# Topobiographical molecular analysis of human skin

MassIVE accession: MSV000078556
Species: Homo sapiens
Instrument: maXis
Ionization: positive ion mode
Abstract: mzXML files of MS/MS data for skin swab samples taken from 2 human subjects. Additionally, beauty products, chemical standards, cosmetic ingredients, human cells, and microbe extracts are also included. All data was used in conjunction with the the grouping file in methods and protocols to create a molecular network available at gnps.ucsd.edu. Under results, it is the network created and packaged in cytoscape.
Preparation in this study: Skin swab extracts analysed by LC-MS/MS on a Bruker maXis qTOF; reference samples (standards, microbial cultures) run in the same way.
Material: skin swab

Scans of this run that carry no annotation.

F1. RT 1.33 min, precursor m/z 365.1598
peak_mz	Relative (%)
243.100	100
269.011	83
163.144	73
204.077	73
146.061	70
168.066	70
179.069	70
246.126	70
181.045	67
182.074	63
205.095	63

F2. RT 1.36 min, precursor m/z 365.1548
peak_mz	Relative (%)
363.075	100
211.147	89
158.117	79
188.073	79
105.032	75
209.158	71
117.056	68
167.068	68
132.079	64
243.098	61

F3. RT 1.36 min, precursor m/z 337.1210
peak_mz	Relative (%)
335.126	100
332.929	57
188.073	53
193.112	53
119.088	47
257.257	45
183.095	43
141.066	40
192.991	40

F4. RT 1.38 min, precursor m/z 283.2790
peak_mz	Relative (%)
103.076	100
167.146	55
153.126	50
181.160	50
149.131	48
243.229	45
159.136	43
117.089	42
173.151	41
201.185	41
121.100	39
109.100	38
135.117	38
215.201	37
139.112	35
187.168	35
229.210	33
163.144	32
177.166	32
195.174	29
265.251	29
143.104	25
193.198	25
131.107	25
236.194	24
248.244	24
116.077	23
141.090	23

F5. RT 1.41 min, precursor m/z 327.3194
peak_mz	Relative (%)
285.279	100
286.282	24
303.288	17
267.267	8
318.303	7
191.177	6
111.120	6
187.169	6
244.239	5
151.146	5
107.085	4
125.103	4
97.064	4
103.077	4
245.932	4
266.246	4
277.195	4
297.041	4
179.177	3
180.030	3
205.189	3
206.193	3
215.203	3
275.156	3
129.090	3
132.112	3
135.111	3
168.190	3

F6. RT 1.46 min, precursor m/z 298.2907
peak_mz	Relative (%)
257.248	100
275.259	27
258.249	26
239.236	24
150.133	7
259.260	7
137.132	6
177.095	5
125.137	5
213.223	5
123.116	5
105.032	5
142.942	5
173.070	5
187.174	5
207.136	5
276.262	4
173.154	4
181.085	4
117.097	4
159.140	4
196.069	4
97.097	4
103.076	4
110.067	4
139.113	4
185.156	4
203.110	4

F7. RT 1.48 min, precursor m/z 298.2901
peak_mz	Relative (%)
257.247	100
258.251	25
239.237	19
275.259	13
109.101	7
137.131	6
125.135	4
153.127	4
95.085	4
259.252	4
103.077	3
173.153	3
91.052	3
179.186	3
240.240	3
276.262	3
111.117	3
151.151	3
117.086	3
121.099	3
187.172	3
192.177	3
233.024	3
139.147	3
215.993	3
165.929	2
122.106	2
136.060	2

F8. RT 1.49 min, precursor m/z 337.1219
peak_mz	Relative (%)
335.126	100
136.931	37
223.095	37
269.161	37
323.199	37
129.025	35
193.173	33
310.299	30

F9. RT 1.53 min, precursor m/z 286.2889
peak_mz	Relative (%)
117.089	100
139.112	88
229.217	88
201.186	77
150.135	73
107.085	69
125.099	60
205.192	60
131.056	56
109.101	50
265.283	50
97.101	46
178.170	46
191.178	46
233.203	46
248.249	46
103.075	44
118.094	44
157.121	44
284.277	44
135.120	42
149.130	42
247.238	42
111.080	40
129.084	40
131.973	40
153.130	40
171.140	40

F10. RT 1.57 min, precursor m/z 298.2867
peak_mz	Relative (%)
257.247	100
275.259	26
239.236	19
258.248	18
117.093	7
173.151	7
109.101	6
101.061	6
95.087	5
103.074	5
135.115	5
219.211	4
237.223	4
187.168	4
97.101	4
240.243	3
98.105	3
111.116	3
123.116	3
131.107	3
139.007	3
153.169	3
158.971	3
221.227	3
163.149	3
233.212	3
296.137	3
185.159	3

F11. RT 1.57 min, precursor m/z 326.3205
peak_mz	Relative (%)
285.278	100
286.279	23
267.268	18
303.290	15
109.100	6
287.287	6
229.222	5
304.295	5
153.127	5
265.247	5
95.083	4
111.075	4
127.148	4
192.020	4
248.258	4
261.917	3
153.167	3
217.920	3
291.030	3
111.119	3
149.126	3
181.163	3
263.251	3
266.254	3
285.189	3
107.084	3
123.114	3
128.980	3

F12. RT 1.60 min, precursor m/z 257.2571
peak_mz	Relative (%)
103.075	100
139.109	79
117.090	72
219.209	64
167.144	58
109.100	55
121.100	50
101.059	42
131.106	41
145.122	40
163.076	39
163.146	39
95.086	37
173.156	37
213.931	36
187.170	34
215.195	34
125.134	33
135.116	32
200.205	31
201.183	30
237.221	30
107.085	29
97.065	28
252.979	25
183.095	24
212.015	24
149.130	23

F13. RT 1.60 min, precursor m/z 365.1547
peak_mz	Relative (%)
243.102	100
247.087	68
277.142	65
244.103	62
250.078	62
149.024	59
251.113	57
310.023	57
121.084	54
208.059	54
193.978	51
302.936	51
328.046	51
285.282	38

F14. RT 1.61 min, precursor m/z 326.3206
peak_mz	Relative (%)
285.279	100
286.282	21
267.267	16
303.289	12
287.284	5
103.077	4
139.108	4
249.258	4
111.117	4
123.118	3
153.130	3
247.245	3
167.144	3
304.289	3
117.096	3
280.112	2
215.212	2
141.163	2
226.117	2
168.149	2
191.158	2
227.119	2
243.238	2
97.105	2
135.116	2
268.270	2

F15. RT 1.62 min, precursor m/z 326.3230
peak_mz	Relative (%)
285.277	100
303.287	28
267.266	20
286.280	20
123.118	13
201.186	12
137.132	9
95.085	9
247.247	8
109.101	8
229.216	8
304.291	7
111.117	6
165.161	6
167.145	5
104.077	5
127.153	5
157.121	5
282.266	5
97.104	5
193.198	5
202.186	5
149.134	4
93.069	4
139.110	4
139.148	4
167.176	4
179.178	4

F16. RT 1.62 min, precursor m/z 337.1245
peak_mz	Relative (%)
335.124	100
210.062	48
271.937	46
217.032	40
311.116	38
198.187	37
257.913	37

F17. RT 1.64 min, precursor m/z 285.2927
peak_mz	Relative (%)
247.244	100
229.214	97
97.103	95
173.151	91
181.163	83
103.076	69
159.141	67
157.117	64
125.094	60
201.183	59
167.140	52
187.169	50
272.180	50
191.184	48
111.083	45
121.099	43
130.132	43
108.090	41
282.176	41
139.116	40
163.146	40
178.165	40
234.069	40
131.106	38
177.158	38
283.147	38
117.087	36
153.130	36

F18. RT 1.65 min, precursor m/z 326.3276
peak_mz	Relative (%)
285.278	100
267.270	16
286.281	12
303.288	12
268.269	8
127.147	7
135.117	4
123.115	4
317.313	4
265.249	3
165.159	3
201.178	3
109.100	3
112.087	3
304.300	2
97.103	2
98.985	2
103.075	2
115.077	2
145.118	2
247.239	2
287.277	2
193.206	2
229.216	2
261.235	2
303.258	2

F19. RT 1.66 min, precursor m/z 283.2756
peak_mz	Relative (%)
265.250	100
103.076	90
125.098	64
111.122	63
139.112	59
121.099	56
209.190	54
149.134	53
247.244	53
131.104	41
221.096	39
105.071	37
109.102	37
153.125	37
248.242	37
216.192	36
261.232	36
137.129	34
171.140	34
219.199	34
243.238	34
257.247	34
97.099	32
115.077	32
124.124	32
135.113	32
141.123	32
151.148	32

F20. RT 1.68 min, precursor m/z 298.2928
peak_mz	Relative (%)
257.247	100
275.259	21
258.250	19
239.236	18
222.232	6
109.101	6
117.088	5
123.119	5
276.264	5
139.110	5
111.113	5
187.170	5
191.172	4
259.252	4
137.134	4
97.103	3
141.164	3
181.164	3
115.077	3
205.181	3
151.149	3
159.084	3
163.134	3
165.160	3
114.138	3
280.115	3
103.073	3
173.151	3

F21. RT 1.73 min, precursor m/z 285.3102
peak_mz	Relative (%)
103.076	100
201.184	94
135.114	87
173.154	81
215.200	76
139.113	73
283.157	67
109.102	63
247.239	62
117.089	60
107.086	59
149.130	59
187.169	59
153.126	54
181.161	51
205.194	51
191.163	49
207.133	49
145.119	44
265.144	43
118.094	41
111.119	38
265.260	38
97.101	37
151.156	37
199.165	37
223.000	37
131.109	35

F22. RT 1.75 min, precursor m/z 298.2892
peak_mz	Relative (%)
257.247	100
275.259	19
239.237	18
258.250	15
259.253	7
103.076	6
221.224	5
145.123	5
276.258	5
117.092	5
110.102	4
240.232	4
111.116	4
109.099	4
219.206	3
111.080	3
151.146	3
215.207	3
257.293	3
77.905	3
159.136	3
187.167	3
296.192	3
95.086	3
131.113	3
163.151	3
105.038	3
121.097	3

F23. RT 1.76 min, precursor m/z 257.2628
peak_mz	Relative (%)
117.090	100
121.101	57
103.075	54
163.149	50
131.105	44
167.140	42
201.185	42
219.206	42
237.219	40
123.116	38
153.133	33
111.081	32
97.101	30
149.133	29
139.113	25
193.096	23
193.195	23
95.085	22
187.169	22
234.060	20
255.086	20
109.105	18
205.177	18
199.120	17
115.077	17
127.043	17
216.204	16
242.140	16

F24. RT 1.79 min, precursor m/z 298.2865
peak_mz	Relative (%)
257.248	100
275.258	22
258.250	19
239.237	16
276.266	7
177.091	6
123.118	5
237.219	4
221.224	4
103.075	4
111.080	4
117.090	4
167.140	4
240.241	3
191.178	3
124.117	3
109.099	3
105.032	3
137.132	3
139.147	3
165.166	3
107.087	3
205.188	3
111.115	2
121.102	2
157.121	2
173.153	2
118.060	2

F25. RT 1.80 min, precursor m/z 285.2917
peak_mz	Relative (%)
103.074	100
153.126	80
115.075	58
139.113	51
283.113	48
111.081	46
229.218	43
265.255	39
117.091	39
95.086	38
191.181	38
215.203	38
248.240	36
163.145	35
125.097	34
125.132	33
135.116	32
195.175	30
247.238	30
131.107	29
187.167	29
90.064	28
117.112	28
112.083	27
99.080	26
123.121	26
219.196	26
121.105	25

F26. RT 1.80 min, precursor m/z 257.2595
peak_mz	Relative (%)
117.090	100
103.075	69
187.168	57
153.164	50
201.185	47
125.096	45
159.140	44
188.171	31
131.110	30
193.082	30
233.066	30
97.103	29
133.088	29
173.153	29
255.096	29
154.133	28
195.215	28
219.208	28
129.093	26
177.166	26
239.149	26
113.104	25
163.141	25
167.142	25
215.030	25
135.116	24
149.135	24
157.975	24

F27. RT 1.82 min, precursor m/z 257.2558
peak_mz	Relative (%)
103.075	100
163.072	51
117.092	46
187.170	46
159.139	39
107.085	37
239.145	35
139.111	34
153.127	32
109.100	30
129.095	27
135.111	27
201.187	27
213.926	25
111.115	24
121.100	24
164.077	24
242.171	24
131.108	23
177.166	23
197.078	23
97.065	22
215.200	22
95.083	21
101.059	21
108.090	21
125.096	21
137.138	21

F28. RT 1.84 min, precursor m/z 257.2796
peak_mz	Relative (%)
117.091	100
213.919	64
159.140	63
187.168	63
103.075	58
149.130	58
135.113	54
145.122	52
131.107	49
201.180	49
173.154	43
231.936	39
237.218	37
139.045	36
179.178	36
195.915	36
196.060	36
177.150	34
239.155	34
112.911	33
216.207	33
93.065	31
121.097	31
123.109	31
133.103	31
164.149	31
165.087	31
109.103	30

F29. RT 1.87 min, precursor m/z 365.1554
peak_mz	Relative (%)
305.172	100
339.850	84
244.106	75
148.045	72
193.112	72
221.998	72
141.092	69
143.011	69
303.137	66
359.251	66
181.064	63
260.243	63
131.161	59
167.076	59
205.078	59
285.278	59
363.167	59
363.248	56

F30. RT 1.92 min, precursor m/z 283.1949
peak_mz	Relative (%)
149.132	100
265.254	98
233.212	93
223.095	88
117.090	86
109.097	81
145.126	79
103.076	77
185.958	72
127.076	70
187.167	67
75.947	65
153.126	65
139.115	60
143.104	58
151.155	58
247.249	58
173.151	56
132.842	53
201.179	53
135.118	51
146.131	51
211.092	51
127.146	49
177.168	49
215.198	49
219.187	49
99.117	47

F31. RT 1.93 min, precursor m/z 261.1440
peak_mz	Relative (%)
188.071	100
226.156	43
114.089	42
99.042	40
205.109	40
104.079	38
153.093	38
243.972	37
172.056	35
189.066	35
216.098	35
113.021	33
132.086	33
142.071	33
162.011	33
170.062	33
113.059	32
258.252	32
259.115	32
241.112	28
259.247	28

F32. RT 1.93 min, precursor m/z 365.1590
peak_mz	Relative (%)
285.279	100
323.124	85
105.040	76
187.112	76
276.136	74
139.108	65
267.279	62
120.082	56
209.118	56
363.168	50

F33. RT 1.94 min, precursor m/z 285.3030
peak_mz	Relative (%)
103.074	100
159.139	71
153.128	70
135.115	69
247.243	61
187.167	60
101.060	54
215.193	54
243.231	50
283.162	45
139.110	44
177.162	41
221.146	39
163.149	36
145.124	34
109.099	32
155.104	32
178.072	31
229.221	31
149.130	30
171.133	30
201.191	30
107.090	29
209.115	29
216.201	29
97.062	28
136.116	28
141.165	28

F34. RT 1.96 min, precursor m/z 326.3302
peak_mz	Relative (%)
285.278	100
286.282	37
303.289	24
267.267	15
117.091	6
268.273	6
287.285	6
123.115	5
111.081	5
157.121	5
138.138	5
95.086	4
269.262	4
151.153	4
209.032	4
93.071	4
139.108	4
192.185	4
195.170	4
233.245	4
265.252	4
109.100	4
121.104	4
129.090	4
167.142	4
139.150	3
151.975	3
167.180	3

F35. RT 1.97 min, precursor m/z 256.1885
peak_mz	Relative (%)
239.149	100
97.101	58
103.075	54
173.155	52
219.210	47
133.086	43
95.088	38
135.114	35
125.096	34
159.137	33
237.219	33
151.094	32
131.106	31
238.157	31
195.119	28
213.920	24
187.170	22
159.089	21
221.134	21
89.058	20
107.084	20
112.125	20
115.075	20
181.035	20
199.171	20
201.182	20
101.058	19
163.075	19

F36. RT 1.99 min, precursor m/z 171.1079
peak_mz	Relative (%)
169.048	100
111.044	98
141.056	85
131.950	76
109.028	59
120.017	54
128.017	54
111.083	48
132.007	48
159.069	48
147.050	46
149.083	46
126.032	44
131.168	44
158.082	44
160.076	44
109.099	43
112.954	43
141.094	43
154.120	43
154.998	41
156.106	41
95.086	39
155.088	39
114.091	37
151.075	37
153.093	37
157.086	37

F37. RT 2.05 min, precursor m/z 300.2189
peak_mz	Relative (%)
257.247	100
258.250	46
275.258	30
239.238	27
131.104	14
173.155	14
283.182	14
169.094	12
285.279	12
133.086	12
259.246	10
137.059	9
139.143	9
150.134	9
240.243	9
225.075	9
159.139	8
231.013	8
237.010	8
95.086	8
105.032	8
122.034	8
137.130	8
151.148	8
175.116	8
262.136	8
284.183	8
113.131	7

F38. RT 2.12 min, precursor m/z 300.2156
peak_mz	Relative (%)
257.247	100
283.175	21
123.117	21
275.258	19
258.250	19
137.061	16
239.236	16
133.084	12
215.198	11
139.113	11
240.241	11
196.172	10
221.223	9
259.249	9
140.027	8
179.186	8
113.133	8
125.130	8
95.090	8
104.077	7
195.029	7
219.218	7
222.108	7
185.080	7
221.131	7
225.120	7
251.135	7
121.106	7

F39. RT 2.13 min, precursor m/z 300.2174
peak_mz	Relative (%)
257.247	100
258.251	32
275.260	25
239.238	20
137.060	18
201.184	16
283.176	16
276.262	13
177.111	12
103.074	11
273.115	11
177.091	11
259.255	11
285.277	11
197.134	10
133.087	10
185.083	8
158.120	7
109.104	7
105.032	7
131.047	7
154.036	7
219.211	7
129.106	7
143.116	7
277.261	7
95.085	6
99.119	6

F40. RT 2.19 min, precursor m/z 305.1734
peak_mz	Relative (%)
137.059	100
285.278	33
303.187	25
138.062	16
285.146	14
201.182	13
251.132	13
205.004	13
189.050	12
257.256	12
94.040	11
129.102	11
182.082	11
202.108	11
220.998	11
246.129	11
151.074	11
157.046	11
159.091	11
209.115	11
221.072	11
105.032	10
131.084	10
181.061	10
213.991	10
269.141	10
241.083	10
303.144	9

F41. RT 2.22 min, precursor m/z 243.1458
peak_mz	Relative (%)
197.127	100
132.101	31
129.068	23
153.091	20
241.140	19
191.106	17
225.120	16
198.138	15
226.000	15
133.101	15
171.121	14
108.057	13
151.072	13
172.077	13
207.139	13
119.082	13
153.063	13
219.037	13
95.053	12
139.071	12
183.097	12
204.936	12
226.114	12
143.078	12
166.093	12
183.043	12
179.112	10
213.058	10

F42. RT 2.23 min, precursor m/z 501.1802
peak_mz	Relative (%)
181.048	100
137.057	97
217.073	92
185.080	83
138.067	78
227.080	72
269.157	64
132.082	61
177.097	61
497.577	61
92.051	58
234.118	56
281.098	56
383.209	56
110.069	53
283.152	50
499.124	50

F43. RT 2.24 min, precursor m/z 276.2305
peak_mz	Relative (%)
257.249	100
225.148	48
120.076	46
232.178	46
177.116	44
154.998	43
166.090	43
181.156	43
194.064	43
223.051	43
259.252	43
240.109	41
261.081	41
102.091	39
156.080	39
212.116	39
120.097	37
159.090	37
197.133	37
215.103	37
221.119	37
223.122	37
233.082	37
249.161	37
274.234	37
170.096	35
179.074	35
181.077	35

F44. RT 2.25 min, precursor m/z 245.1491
peak_mz	Relative (%)
197.125	100
132.101	83
169.126	45
129.066	36
198.132	36
211.130	34
243.131	31
164.075	26
115.077	24
125.079	24
189.050	24
121.067	23
199.132	23
225.152	23
103.055	22
168.113	22
193.082	22
212.135	22
123.079	21
148.978	21
167.104	21
161.131	20
96.081	19
147.077	19
179.103	19

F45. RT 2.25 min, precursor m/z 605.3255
peak_mz	Relative (%)
498.265	100
332.163	88
227.116	85
366.812	85
485.242	85
365.138	78
328.151	76
512.245	73
295.157	68
403.483	68
602.877	68
430.134	66
516.288	66
598.955	66
603.536	66
249.016	63
544.592	63
545.265	63
601.793	63
373.157	61
408.221	61
422.206	61
144.081	59
153.115	59
312.204	59
479.195	59

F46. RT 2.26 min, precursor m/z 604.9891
peak_mz	Relative (%)
495.218	100
599.284	91
365.135	73
447.195	73
502.236	73
576.284	73
505.994	70
512.254	70
181.067	68
266.123	68
415.200	64
530.300	61
599.620	61
300.157	59
337.150	59
342.678	59
451.712	59
587.323	59
205.152	57
295.159	57
323.156	57
544.591	57
284.133	55
366.129	55
385.215	55

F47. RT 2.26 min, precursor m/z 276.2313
peak_mz	Relative (%)
257.244	100
102.091	45
117.937	36
203.087	36
122.110	35
204.947	33
166.084	32
169.140	30
193.970	30
197.122	30
258.129	30
118.064	29
120.081	29
180.888	29
202.131	29
258.166	29
258.248	29
274.206	21

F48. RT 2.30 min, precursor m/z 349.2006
peak_mz	Relative (%)
185.081	100
110.033	37
187.087	32
170.059	31
255.111	30
347.205	30
97.107	28
149.133	28
199.143	28
229.056	28
315.084	28
125.059	27
202.122	27
120.082	26
112.062	25
136.046	25
155.102	25
217.029	25
231.164	25
288.259	25
119.049	23
194.053	23
211.079	23
283.138	23
329.080	23
330.178	23
186.082	21
139.039	20

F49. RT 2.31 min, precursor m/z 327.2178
peak_mz	Relative (%)
285.279	100
286.279	28
303.290	22
304.296	13
109.101	12
133.085	11
267.268	10
137.131	9
325.161	8
123.117	7
249.257	7
151.148	7
117.091	5
131.110	5
149.132	5
216.116	5
111.081	5
173.160	5
113.135	5
126.135	5
253.048	5
309.175	5
247.150	5
268.275	5
155.181	5
171.136	5
187.163	5
306.305	5

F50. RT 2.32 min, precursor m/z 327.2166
peak_mz	Relative (%)
285.278	100
286.284	22
133.087	19
303.289	15
136.072	12
267.270	12
177.111	11
107.048	10
173.151	9
304.289	7
133.062	6
178.173	6
278.073	6
287.285	6
96.091	6
97.105	6
123.118	6
139.110	6
117.096	6
129.120	6
138.135	6
153.058	6
195.174	6
270.173	6
282.059	6
291.933	6
89.068	5
101.059	5

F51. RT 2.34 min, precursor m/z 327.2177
peak_mz	Relative (%)
285.278	100
303.289	28
286.280	20
133.085	20
325.169	18
267.270	17
304.292	14
153.127	10
307.155	9
287.289	7
86.960	7
275.143	7
136.079	7
111.118	6
120.078	6
279.095	6
286.318	6
103.076	6
115.959	6
187.169	6
254.166	6
262.065	6
215.199	6
266.100	6
177.161	6
191.177	6
286.160	6
93.073	5
